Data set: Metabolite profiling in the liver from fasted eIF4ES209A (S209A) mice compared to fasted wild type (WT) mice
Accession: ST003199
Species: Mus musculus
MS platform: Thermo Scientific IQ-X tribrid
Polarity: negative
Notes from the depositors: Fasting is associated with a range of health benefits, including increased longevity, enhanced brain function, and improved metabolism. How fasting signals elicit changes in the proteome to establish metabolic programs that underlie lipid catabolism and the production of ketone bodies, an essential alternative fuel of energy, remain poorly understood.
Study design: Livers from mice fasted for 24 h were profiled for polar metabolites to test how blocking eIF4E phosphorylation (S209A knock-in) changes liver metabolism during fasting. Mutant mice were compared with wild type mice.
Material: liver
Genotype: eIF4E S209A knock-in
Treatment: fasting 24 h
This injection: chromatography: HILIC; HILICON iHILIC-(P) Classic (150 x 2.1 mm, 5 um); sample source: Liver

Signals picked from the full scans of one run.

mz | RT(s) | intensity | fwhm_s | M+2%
242.176 | 99 | 2.1e5 | 7 | -
242.160 | 99 | 1.8e5 | 9 | -
165.041 | 99 | 1.5e5 | 7 | -
404.186 | 99 | 1.4e5 | 6 | -
512.269 | 100 | 5.3e6 | 7 | -
188.952 | 100 | 1.9e6 | 6 | -
190.949 | 100 | 1.2e6 | 6 | -
144.962 | 100 | 1.2e6 | 6 | -
146.959 | 100 | 7.6e5 | 6 | -
142.100 | 100 | 5.5e5 | 7 | -
222.897 | 100 | 4.7e5 | 7 | -
224.894 | 100 | 4.5e5 | 7 | -
263.140 | 100 | 3.5e5 | 7 | -
348.149 | 100 | 2.7e5 | 6 | -
192.946 | 100 | 1.9e5 | 6 | -
226.891 | 100 | 1.5e5 | 6 | -
571.289 | 102 | 8.6e5 | 9 | 6
285.207 | 102 | 3.2e5 | 9 | -
154.051 | 103 | 1.8e6 | 7 | -
229.156 | 103 | 5.5e5 | 7 | -
280.155 | 103 | 3.4e5 | 7 | -
230.122 | 103 | 2.2e5 | 6 | -
172.098 | 105 | 4.2e6 | 6 | -
115.076 | 105 | 3.2e6 | 6 | -
524.278 | 105 | 1.7e6 | 9 | 5
187.134 | 105 | 6.7e5 | 6 | -
216.124 | 105 | 2.8e5 | 6 | -
74.025 | 105 | 2.8e5 | 7 | -
314.173 | 105 | 2.0e5 | 9 | -
471.311 | 105 | 1.9e5 | 10 | -
174.059 | 105 | 1.7e5 | 7 | -
431.228 | 106 | 2.1e6 | 7 | -
478.294 | 106 | 2.0e6 | 7 | -
480.309 | 106 | 2.0e6 | 7 | 5
500.278 | 106 | 1.6e6 | 7 | 4
215.111 | 106 | 1.2e6 | 7 | -
283.191 | 106 | 4.8e5 | 6 | -
391.285 | 106 | 4.7e5 | 7 | -
345.207 | 106 | 3.8e5 | 6 | -
237.124 | 106 | 3.2e5 | 37 | -
283.264 | 106 | 2.8e5 | 9 | -
329.197 | 106 | 2.7e5 | 6 | -
141.092 | 106 | 2.7e5 | 7 | -
449.327 | 106 | 2.4e5 | 7 | -
499.306 | 106 | 1.7e5 | 9 | -
137.941 | 106 | 1.6e5 | 60 | -
164.095 | 106 | 1.5e5 | 7 | -
466.294 | 106 | 1.4e5 | 7 | -
514.284 | 108 | 3.9e7 | 7 | 4
476.278 | 108 | 1.8e6 | 7 | -
281.248 | 108 | 7.1e5 | 7 | -
325.202 | 108 | 5.8e5 | 6 | -
487.306 | 108 | 4.9e5 | 9 | -
517.285 | 108 | 4.6e5 | 7 | -
249.150 | 108 | 3.0e5 | 10 | -
365.233 | 108 | 2.6e5 | 13 | -
162.097 | 108 | 2.4e5 | 7 | -
343.665 | 108 | 2.2e5 | 7 | -
303.233 | 108 | 2.1e5 | 9 | -
170.082 | 108 | 1.9e5 | 7 | -
128.570 | 108 | 1.8e5 | 7 | -
130.931 | 109 | 5.0e6 | 9 | 46
114.936 | 109 | 3.8e6 | 9 | 47
452.278 | 109 | 3.6e6 | 9 | 4
131.071 | 109 | 1.4e6 | 6 | -
203.869 | 109 | 1.3e6 | 7 | -
205.867 | 109 | 1.1e6 | 7 | -
628.325 | 109 | 9.9e5 | 7 | 9
219.864 | 109 | 9.8e5 | 7 | -
221.862 | 109 | 8.9e5 | 7 | -
279.233 | 109 | 7.7e5 | 9 | -
214.833 | 109 | 5.0e5 | 10 | -
271.191 | 109 | 4.8e5 | 7 | -
212.835 | 109 | 4.5e5 | 10 | -
481.236 | 109 | 3.0e5 | 7 | -
135.092 | 109 | 2.9e5 | 7 | -
206.082 | 109 | 2.7e5 | 7 | -
207.865 | 109 | 2.3e5 | 7 | -
216.830 | 109 | 2.2e5 | 10 | -
202.108 | 109 | 2.2e5 | 6 | -
312.731 | 109 | 2.0e5 | 7 | -
223.860 | 109 | 2.0e5 | 7 | -
314.729 | 109 | 1.8e5 | 7 | -
305.763 | 109 | 1.5e5 | 7 | -
566.325 | 109 | 1.4e5 | 7 | -
584.356 | 111 | 3.7e6 | 10 | 7
437.267 | 111 | 1.8e6 | 10 | 4
604.325 | 111 | 7.1e5 | 10 | 10
294.800 | 111 | 4.3e5 | 7 | -
565.362 | 111 | 3.3e5 | 10 | -
292.802 | 111 | 3.2e5 | 7 | -
463.283 | 111 | 3.0e5 | 9 | -
214.108 | 111 | 2.7e5 | 9 | -
303.765 | 111 | 2.5e5 | 7 | -
457.236 | 111 | 2.3e5 | 10 | -
296.798 | 111 | 1.8e5 | 7 | -
522.356 | 111 | 1.6e5 | 10 | -
301.767 | 111 | 1.6e5 | 7 | -
450.262 | 111 | 1.4e5 | 10 | -
256.236 | 111 | 1.4e5 | 13 | -
